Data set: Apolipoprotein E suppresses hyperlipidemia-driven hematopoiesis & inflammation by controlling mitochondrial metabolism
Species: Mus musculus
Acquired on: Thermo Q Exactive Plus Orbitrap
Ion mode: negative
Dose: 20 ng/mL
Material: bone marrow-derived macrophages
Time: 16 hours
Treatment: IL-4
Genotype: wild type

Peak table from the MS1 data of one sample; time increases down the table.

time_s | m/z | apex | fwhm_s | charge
514 | 162.957 | 1.1e6 | 13 | -
514 | 112.896 | 7.4e5 | 15 | -
514 | 148.942 | 3.9e5 | 12 | -
514 | 312.927 | 3.2e5 | 12 | -
514 | 410.904 | 2.0e5 | 20 | -
514 | 385.959 | 1.8e5 | 12 | -
514 | 473.998 | 1.5e5 | 7 | -
514 | 117.069 | 1.4e5 | 15 | -
514 | 89.057 | 1.3e5 | 26 | -
514 | 184.832 | 1.3e5 | 13 | -
514 | 116.120 | 1.2e5 | 12 | -
514 | 116.106 | 1.1e5 | 8 | -
514 | 89.048 | 1.1e5 | 26 | -
514 | 127.051 | 9.6e4 | 58 | -
514 | 270.963 | 9.3e4 | 7 | -
514 | 134.950 | 6.6e4 | 12 | -
516 | 336.972 | 1.2e6 | 23 | 1
516 | 312.026 | 8.5e5 | 10 | 1
516 | 410.004 | 7.3e5 | 10 | -
516 | 171.103 | 4.8e5 | 56 | -
516 | 135.045 | 4.2e5 | 59 | -
516 | 507.980 | 4.0e5 | 8 | -
516 | 157.011 | 3.1e5 | 23 | -
516 | 159.965 | 2.7e5 | 13 | -
516 | 133.052 | 2.6e5 | 48 | -
516 | 132.941 | 2.5e5 | 7 | -
516 | 605.958 | 2.2e5 | 7 | -
516 | 135.921 | 1.6e5 | 12 | -
516 | 412.002 | 1.4e5 | 7 | -
516 | 571.976 | 1.2e5 | 7 | -
516 | 314.924 | 1.1e5 | 10 | -
516 | 143.054 | 7.0e4 | 35 | -
518 | 157.043 | 8.1e5 | 10 | -
518 | 157.063 | 8.0e5 | 7 | 3
518 | 156.937 | 7.7e5 | 16 | -
518 | 434.949 | 6.9e5 | 13 | 1
518 | 156.982 | 6.8e5 | 18 | -
518 | 156.970 | 4.5e5 | 13 | -
518 | 338.930 | 4.3e5 | 12 | -
518 | 157.002 | 3.9e5 | 15 | -
